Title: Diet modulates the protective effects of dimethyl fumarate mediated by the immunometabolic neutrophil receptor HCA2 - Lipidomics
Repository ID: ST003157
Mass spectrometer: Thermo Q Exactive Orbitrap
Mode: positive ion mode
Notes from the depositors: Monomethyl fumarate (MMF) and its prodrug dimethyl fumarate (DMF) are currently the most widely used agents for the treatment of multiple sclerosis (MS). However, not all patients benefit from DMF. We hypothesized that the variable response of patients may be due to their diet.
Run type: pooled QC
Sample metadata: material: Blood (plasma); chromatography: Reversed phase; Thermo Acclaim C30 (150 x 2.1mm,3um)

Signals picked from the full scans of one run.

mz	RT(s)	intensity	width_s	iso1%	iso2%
944.8623	1295	4.3e6	14	73	-
563.5394	1295	2.4e6	14	39	-
2021.7721	1295	2.0e6	14	103	-
1864.6758	1295	1.5e6	11	120	107
2015.8121	1295	1.5e6	11	132	-
1388.1466	1295	1.2e6	11	65	-
923.8035	1295	1.0e6	14	-	-
996.8862	1295	7.2e5	17	-	-
939.8591	1295	6.0e5	14	-	-
717.7298	1295	5.3e5	42	-	-
521.5105	1295	4.9e5	14	-	-
871.7700	1295	4.3e5	22	-	-
810.7903	1298	4.8e6	9	67	-
867.7779	1298	3.9e6	14	64	-
589.5551	1298	3.4e6	11	39	-
591.5709	1298	3.2e6	11	43	-
537.5238	1298	3.2e6	11	-	-
815.7453	1298	2.9e6	11	64	-
970.8795	1298	2.8e6	14	62	-
1360.1860	1298	2.4e6	17	-	-
1982.7494	1298	2.4e6	17	-	-
841.7616	1298	2.2e6	11	69	-
1979.8098	1298	2.1e6	17	-	-
1953.7940	1298	1.4e6	9	83	-
894.7966	1298	1.3e6	9	-	-
1927.7782	1298	1.2e6	9	-	-
941.8721	1298	8.3e5	14	-	-
1308.1603	1301	4.5e6	11	97	-
914.8537	1301	2.8e6	14	75	-
1279.1973	1301	1.9e6	14	47	-
1282.1440	1301	1.9e6	11	98	-
633.5817	1301	1.5e6	11	52	-
919.8088	1301	1.2e6	11	-	-
608.5680	1301	6.7e5	39	-	-
963.8354	1304	4.4e6	11	66	-
885.7889	1304	2.8e6	14	-	-
695.6527	1304	2.7e6	17	28	-
1371.2526	1304	1.5e6	14	-	-
1010.9059	1304	8.2e5	17	-	-
659.5970	1304	6.2e5	28	-	-
1358.2477	1306	3.4e6	20	-	-
1298.2472	1306	1.9e6	22	-	-
989.8503	1306	1.6e6	9	-	-
1337.2667	1309	4.2e6	17	-	-
920.8627	1309	3.3e6	14	65	-
658.6498	1309	3.1e6	11	-	-
2646.5255	1309	2.6e6	8	140	-
1315.2892	1309	2.6e6	22	-	-
2002.8945	1309	6.5e5	14	-	-
864.8369	1312	5.0e6	16	70	-
1025.9897	1312	4.3e6	11	-	-
287.2728	1312	3.9e6	11	-	-
591.5704	1312	3.7e6	14	43	-
946.8789	1312	3.6e6	16	60	-
619.6016	1312	3.6e6	14	-	-
679.6263	1312	2.9e6	14	-	-
874.7856	1312	2.8e6	11	-	-
737.6945	1312	2.7e6	14	-	-
972.8958	1312	2.6e6	14	62	-
1346.2489	1312	2.6e6	22	40	60
257.2259	1312	2.3e6	11	-	-
894.8486	1312	2.3e6	14	81	-
872.7704	1312	2.2e6	19	-	-
313.2882	1312	2.1e6	11	-	-
273.2572	1312	2.1e6	11	-	-
898.7842	1312	2.1e6	14	80	-
829.7976	1312	2.1e6	14	-	-
2639.4694	1312	2.0e6	11	-	-
651.6068	1312	1.7e6	14	-	-
652.6103	1312	1.2e6	11	-	-
849.7729	1312	7.3e5	19	-	-
879.7420	1312	5.5e5	19	-	-
689.6987	1312	5.4e5	47	57	-
967.8902	1312	4.4e5	19	-	-
823.5155	1312	2.6e5	53	-	-
834.7547	1312	2.3e5	25	-	-
565.5549	1315	4.5e6	11	-	-
369.3264	1315	2.8e6	14	-	-
838.8217	1315	2.7e6	11	69	-
617.5863	1315	2.2e6	16	63	-
869.7937	1315	1.9e6	11	-	-
942.8832	1315	1.3e6	16	-	-
921.8244	1315	1.0e6	16	-	-
998.9125	1315	7.8e5	16	64	-
493.4793	1315	5.4e5	55	-	-
509.4749	1315	3.6e5	14	-	-
773.7941	1315	3.4e5	28	-	-
605.6063	1315	2.7e5	22	-	-
338.3426	1315	2.5e5	53	-	-
339.1551	1315	2.5e5	62	-	-
647.5738	1317	3.6e6	11	51	-
993.9382	1317	2.7e6	11	-	-
1342.2936	1317	2.6e6	16	32	-
895.8088	1317	2.2e6	14	73	-
843.7775	1317	1.2e6	11	68	-
1336.2613	1317	9.7e5	14	-	-
969.9067	1317	4.0e5	17	-	-
947.8408	1317	2.8e5	16	-	-
383.3668	1320	4.0e6	11	-	-
1281.2224	1320	2.9e6	17	102	-
